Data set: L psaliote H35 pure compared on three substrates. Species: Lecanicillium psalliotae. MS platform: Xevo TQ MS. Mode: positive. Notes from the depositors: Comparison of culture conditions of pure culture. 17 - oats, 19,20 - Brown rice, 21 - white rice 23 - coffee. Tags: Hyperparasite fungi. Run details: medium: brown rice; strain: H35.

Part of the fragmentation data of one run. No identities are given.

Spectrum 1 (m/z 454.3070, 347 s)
119.0861 : 54
324.1149 : 29
354.3316 : 23
370.1310 : 24
371.1306 : 66
373.1299 : 95
414.1151 : 76
415.1158 : 26
417.1197 : 100
439.3215 : 33

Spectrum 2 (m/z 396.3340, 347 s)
105.0643 : 50
271.1661 : 68
283.0612 : 41
284.2660 : 100
350.1875 : 48
355.1650 : 45
356.1631 : 41
358.1953 : 46
379.3419 : 67
382.3572 : 65

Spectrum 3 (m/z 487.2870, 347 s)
209.1201 : 49
230.1761 : 51
272.2188 : 54
309.1729 : 69
351.1689 : 60
405.9705 : 72
425.2791 : 100
425.7779 : 50
437.2441 : 53
466.8271 : 64

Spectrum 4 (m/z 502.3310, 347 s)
161.0860 : 17
271.2014 : 27
272.2057 : 10
328.1283 : 9
329.1331 : 13
330.1292 : 12
435.2607 : 14
443.2520 : 9
458.2632 : 8
502.3269 : 100

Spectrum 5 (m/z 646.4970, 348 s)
86.0966 : 6
122.1104 : 3
145.0293 : 19
146.0344 : 6
177.0551 : 39
178.0611 : 4
184.0739 : 100
184.1990 : 5
333.1786 : 3
615.5016 : 3

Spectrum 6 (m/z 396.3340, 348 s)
93.0718 : 54
147.1058 : 78
161.1354 : 72
211.1485 : 100
233.2265 : 69
280.1371 : 70
351.3053 : 81
355.1606 : 56
381.3188 : 54
381.3415 : 67

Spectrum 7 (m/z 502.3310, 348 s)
109.0667 : 10
125.1001 : 11
173.1351 : 9
209.0678 : 11
215.1252 : 11
232.9682 : 11
271.1951 : 10
421.1123 : 10
421.2217 : 13
502.3243 : 100

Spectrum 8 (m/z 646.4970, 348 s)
86.0955 : 7
117.0329 : 3
124.9984 : 5
145.0285 : 21
177.0547 : 55
178.0574 : 12
184.0739 : 100
185.0766 : 4
349.1569 : 4
603.3699 : 4

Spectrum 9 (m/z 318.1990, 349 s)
279.0908 : 35
280.2656 : 100

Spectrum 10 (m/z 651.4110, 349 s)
86.0970 : 5
184.0723 : 100
195.0049 : 14
337.1606 : 41
337.1788 : 97
338.1810 : 20
354.1808 : 5
357.1738 : 6
367.1008 : 6
651.4047 : 7

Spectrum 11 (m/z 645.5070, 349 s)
86.0965 : 7
117.0359 : 6
124.9995 : 8
145.0279 : 53
177.0539 : 94
178.0559 : 7
184.0741 : 100
185.0773 : 7
352.1837 : 6
353.1645 : 6

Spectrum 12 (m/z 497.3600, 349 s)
236.1481 : 5
398.2733 : 1
412.1416 : 2
421.2214 : 1
424.3573 : 1
465.3195 : 1
479.3480 : 1
480.3651 : 4
481.3680 : 1
497.3591 : 100

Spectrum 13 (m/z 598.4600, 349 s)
283.2655 : 11
306.2806 : 27
319.2238 : 82
320.2242 : 12
321.2386 : 42
322.2686 : 13
340.3195 : 100
341.3282 : 11
366.3353 : 12
598.4663 : 15

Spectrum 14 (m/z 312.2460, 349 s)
93.0611 : 28
95.0887 : 20
109.1024 : 17
186.9511 : 16
224.0930 : 25
226.0581 : 24
270.1025 : 31
271.2135 : 18
280.0395 : 19
280.2639 : 100

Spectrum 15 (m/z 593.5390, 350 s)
109.1013 : 67
229.1289 : 68
245.2280 : 61
313.2725 : 47
369.1592 : 53
421.1998 : 58
421.2277 : 62
433.3905 : 68
523.3729 : 100
556.2661 : 58

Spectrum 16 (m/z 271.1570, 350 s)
117.0716 : 51
148.0801 : 100
159.1162 : 44
213.1639 : 35
227.1790 : 46
229.1519 : 71
233.1549 : 61
242.0809 : 37
243.2107 : 38
252.1782 : 51

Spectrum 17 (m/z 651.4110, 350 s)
86.0956 : 6
124.9995 : 7
184.0743 : 100
185.0766 : 10
279.0901 : 3
339.2392 : 4
339.2532 : 4
381.2275 : 5
563.4241 : 4
651.4188 : 5

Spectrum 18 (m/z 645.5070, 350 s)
86.0969 : 9
117.0318 : 6
145.0294 : 28
146.0307 : 7
177.0536 : 64
178.0577 : 9
184.0733 : 100
185.0723 : 8
352.1765 : 7
505.3909 : 6

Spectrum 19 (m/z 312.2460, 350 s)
150.1284 : 9
175.1128 : 9
187.1111 : 100
224.0954 : 29
225.0998 : 12
226.0537 : 19
239.1022 : 9
269.1750 : 17
270.1054 : 10
287.1506 : 8

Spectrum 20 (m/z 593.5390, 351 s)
81.0713 : 38
317.2086 : 37
405.2288 : 54
421.2259 : 46
523.3743 : 99
524.3705 : 32
554.2449 : 36
556.2602 : 25
575.5092 : 100
576.5217 : 50

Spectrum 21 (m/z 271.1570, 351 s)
173.1026 : 47
201.1659 : 44
210.0725 : 44
219.2056 : 49
228.1309 : 50
231.1601 : 52
238.1671 : 61
254.0853 : 100
256.1125 : 45
257.0596 : 59

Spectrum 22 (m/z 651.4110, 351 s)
86.0977 : 12
124.9955 : 5
184.0743 : 100
185.0730 : 4
335.1518 : 5
337.1509 : 4
339.1459 : 3
339.2523 : 4
355.1700 : 4
651.4109 : 4

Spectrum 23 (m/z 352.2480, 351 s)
105.0107 : 64
119.0871 : 50
137.0923 : 42
153.1257 : 36
156.9809 : 46
197.0922 : 44
254.8682 : 100
255.2112 : 36
257.1129 : 40
296.2588 : 43

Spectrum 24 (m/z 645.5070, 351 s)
86.0959 : 11
145.0273 : 28
177.0556 : 71
178.0524 : 7
184.0733 : 100
335.1533 : 12
349.1763 : 6
352.1782 : 28
353.1846 : 8
645.5069 : 9

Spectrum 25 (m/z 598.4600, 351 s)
187.1187 : 6
299.1985 : 7
306.2811 : 31
319.2253 : 100
320.2242 : 17
321.2260 : 8
321.2429 : 30
322.2512 : 6
322.2736 : 16
340.3193 : 7

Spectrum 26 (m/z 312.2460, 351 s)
155.9951 : 58
168.0143 : 36
184.0139 : 49
225.0508 : 51
226.0533 : 100
228.0834 : 47
241.1586 : 40
271.1650 : 40
272.0577 : 96
280.2635 : 85

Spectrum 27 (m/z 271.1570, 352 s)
159.1092 : 69
159.1195 : 89
173.1309 : 76
187.1148 : 100
191.1097 : 58
192.0699 : 79
213.1628 : 56
253.1689 : 57
255.2022 : 80
256.1086 : 64

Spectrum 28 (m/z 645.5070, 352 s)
86.0983 : 7
117.0315 : 4
145.0290 : 24
177.0560 : 62
184.0741 : 100
185.0800 : 6
335.1504 : 16
337.2646 : 5
349.1806 : 5
352.1771 : 11

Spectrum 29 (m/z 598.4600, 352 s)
159.1162 : 9
283.1859 : 9
306.2790 : 33
317.2441 : 8
319.2271 : 100
320.2318 : 26
321.2359 : 62
322.2441 : 14
322.2769 : 26
340.3193 : 12

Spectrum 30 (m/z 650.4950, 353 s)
86.0974 : 6
124.9991 : 5
184.0733 : 100
185.0786 : 6
336.1519 : 2
337.1482 : 4
567.7853 : 4

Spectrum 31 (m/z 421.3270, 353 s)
119.0826 : 78
145.1026 : 55
187.1493 : 62
241.1954 : 63
257.0813 : 67
283.2561 : 88
300.2921 : 100
334.2085 : 85
403.3367 : 64
405.3573 : 69

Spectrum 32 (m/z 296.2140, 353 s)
127.1131 : 66
170.1298 : 26
173.1340 : 26
215.8934 : 35
243.2086 : 31
256.2678 : 47
257.1870 : 31
278.2426 : 30
279.2313 : 100
296.2157 : 51

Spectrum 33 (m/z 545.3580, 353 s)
149.1327 : 14
205.0462 : 12
262.2536 : 100
263.2568 : 22
264.2589 : 21
278.1352 : 12
467.3474 : 10
508.3228 : 10
523.4747 : 13
527.3049 : 9

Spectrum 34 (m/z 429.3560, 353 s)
137.0975 : 16
149.0956 : 12
165.0904 : 100
191.1043 : 27
205.1259 : 24
219.1363 : 15
281.1963 : 12
349.1313 : 18
391.1759 : 12
414.2990 : 37

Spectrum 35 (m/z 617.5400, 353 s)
81.0722 : 55
173.1337 : 35
184.0760 : 64
265.2496 : 40
339.2866 : 32
487.3487 : 44
543.4720 : 31
599.4713 : 37
599.5012 : 100
600.4995 : 68

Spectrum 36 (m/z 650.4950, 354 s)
86.0971 : 7
125.0020 : 6
184.0736 : 100
185.0779 : 6

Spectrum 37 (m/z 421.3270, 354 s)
121.1025 : 79
133.1044 : 63
283.2391 : 88
295.2404 : 62
300.2856 : 61
334.1740 : 62
334.2086 : 89
402.3284 : 59
403.3192 : 59
403.3393 : 100

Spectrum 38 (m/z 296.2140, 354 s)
119.0792 : 35
123.1186 : 29
161.1334 : 34
182.1561 : 33
210.0834 : 35
212.0349 : 39
236.0344 : 36
254.0499 : 72
261.2203 : 46
279.2308 : 100

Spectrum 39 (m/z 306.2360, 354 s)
108.0786 : 35
179.0896 : 41
203.1051 : 36
215.1717 : 46
237.0966 : 47
264.0533 : 33
265.0803 : 53
288.1867 : 32
291.1763 : 100
292.1792 : 33

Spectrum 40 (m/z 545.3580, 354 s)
95.0909 : 12
262.2525 : 100
263.2581 : 42
336.1332 : 17
408.3191 : 13
462.0621 : 20
505.2194 : 13
507.2859 : 12
526.4609 : 13
527.3331 : 14

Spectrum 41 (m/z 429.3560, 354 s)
121.1054 : 13
165.0902 : 100
205.1186 : 24
351.1456 : 17
391.1790 : 23
396.3334 : 14
397.3272 : 13
414.2912 : 40
414.3132 : 25
415.3216 : 16

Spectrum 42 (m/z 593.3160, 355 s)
317.1729 : 27
317.2121 : 39
421.3329 : 29
523.3635 : 66
523.3897 : 29
524.3444 : 28
551.2395 : 35
554.2391 : 100
555.2453 : 43
577.4257 : 51

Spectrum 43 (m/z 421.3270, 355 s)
157.0991 : 87
175.1502 : 93
185.0003 : 64
187.1482 : 51
229.1972 : 53
320.1171 : 45
334.1808 : 46
334.2114 : 45
380.2122 : 76
403.3265 : 100

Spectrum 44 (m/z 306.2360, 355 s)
168.9950 : 12
187.0085 : 11
193.0510 : 13
202.1538 : 10
227.0305 : 13
265.0727 : 15
267.0718 : 11
288.1945 : 22
291.1779 : 14
306.2317 : 100

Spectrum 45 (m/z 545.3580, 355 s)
191.1426 : 11
262.2533 : 100
263.2543 : 26
266.0603 : 16
268.0560 : 19
317.2397 : 15
333.1646 : 22
506.2831 : 12
510.3834 : 11
527.3292 : 23

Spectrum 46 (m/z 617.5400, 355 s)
95.0852 : 75
177.0524 : 49
243.2109 : 46
261.2197 : 39
579.4195 : 39
598.4431 : 43
599.4633 : 47
599.5053 : 100
600.5073 : 55
601.3732 : 51

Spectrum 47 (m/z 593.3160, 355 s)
119.0868 : 21
317.1787 : 78
317.2093 : 52
523.3666 : 100
524.3856 : 28
559.4724 : 25
564.3983 : 21
574.4964 : 22
575.5181 : 23
577.4235 : 35

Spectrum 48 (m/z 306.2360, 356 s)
167.0872 : 5
174.9885 : 5
224.9983 : 7
226.0196 : 6
253.1398 : 7
265.0735 : 6
270.1820 : 7
288.1961 : 15
292.1676 : 9
306.2388 : 100

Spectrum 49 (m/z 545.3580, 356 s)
251.1544 : 6
262.2513 : 100
263.2543 : 25
305.7834 : 7
333.1797 : 9
335.1944 : 7
504.2733 : 7
515.8912 : 6
527.3206 : 15
527.3412 : 6

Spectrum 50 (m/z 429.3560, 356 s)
165.0904 : 100
191.1071 : 24
303.1889 : 18
349.1432 : 50
387.1816 : 49
388.1581 : 56
389.1924 : 21
390.1470 : 28
391.1817 : 24
401.1895 : 19

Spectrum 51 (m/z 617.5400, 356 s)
245.2169 : 26
331.3868 : 35
339.2816 : 73
340.2874 : 29
519.4277 : 32
579.4137 : 37
579.4700 : 100
598.4404 : 30
599.4955 : 89
600.5031 : 95

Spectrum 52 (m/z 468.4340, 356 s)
102.0921 : 2
123.1173 : 2
311.2935 : 29
312.2997 : 6
328.3212 : 12
368.3517 : 100
369.3555 : 27
370.3589 : 4
412.3785 : 3

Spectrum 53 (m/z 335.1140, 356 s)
151.0061 : 34
156.9791 : 32
170.9954 : 100
172.9901 : 35
185.0103 : 68
187.0055 : 28
197.0143 : 26
223.0266 : 32
237.0367 : 48
333.1378 : 32

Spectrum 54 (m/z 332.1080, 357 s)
136.9907 : 41
151.0026 : 44
156.9825 : 50
170.9959 : 100
185.0117 : 55
223.0256 : 51
225.0395 : 51
233.0794 : 37
237.0414 : 68
293.1105 : 67

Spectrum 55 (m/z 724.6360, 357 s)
250.2514 : 5
262.2520 : 100
263.2575 : 26
280.2614 : 8
300.2880 : 7
544.5078 : 42
545.5060 : 21
546.5141 : 19
547.5273 : 9
562.5148 : 7

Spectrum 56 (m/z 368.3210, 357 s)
102.0908 : 20
311.2928 : 100
312.2906 : 17
327.0791 : 65
328.0788 : 15
328.1482 : 32
329.1126 : 29
330.1327 : 13
331.1833 : 14
340.3177 : 19

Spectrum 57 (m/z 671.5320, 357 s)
335.2123 : 83
336.1517 : 32
337.1459 : 35
489.3540 : 100
514.3163 : 34
585.4058 : 57
586.4218 : 35
613.3434 : 100
614.3502 : 35
655.4739 : 45

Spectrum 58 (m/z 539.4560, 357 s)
248.9588 : 15
262.2545 : 100
280.2589 : 8
318.3326 : 10
340.3216 : 32
404.1136 : 9
409.1823 : 8
427.2456 : 14
499.3382 : 10
524.4741 : 10

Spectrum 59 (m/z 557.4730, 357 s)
147.1181 : 53
279.2387 : 78
335.2201 : 100
348.1437 : 87
394.1840 : 59
407.3091 : 57
479.2639 : 55
484.3016 : 62
514.3715 : 79
525.2797 : 52

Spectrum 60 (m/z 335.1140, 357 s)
93.0688 : 33
170.9956 : 33
187.0055 : 34
237.1625 : 32
255.0483 : 36
277.2174 : 75
294.2413 : 100
315.2339 : 34
318.2454 : 73
333.1294 : 60
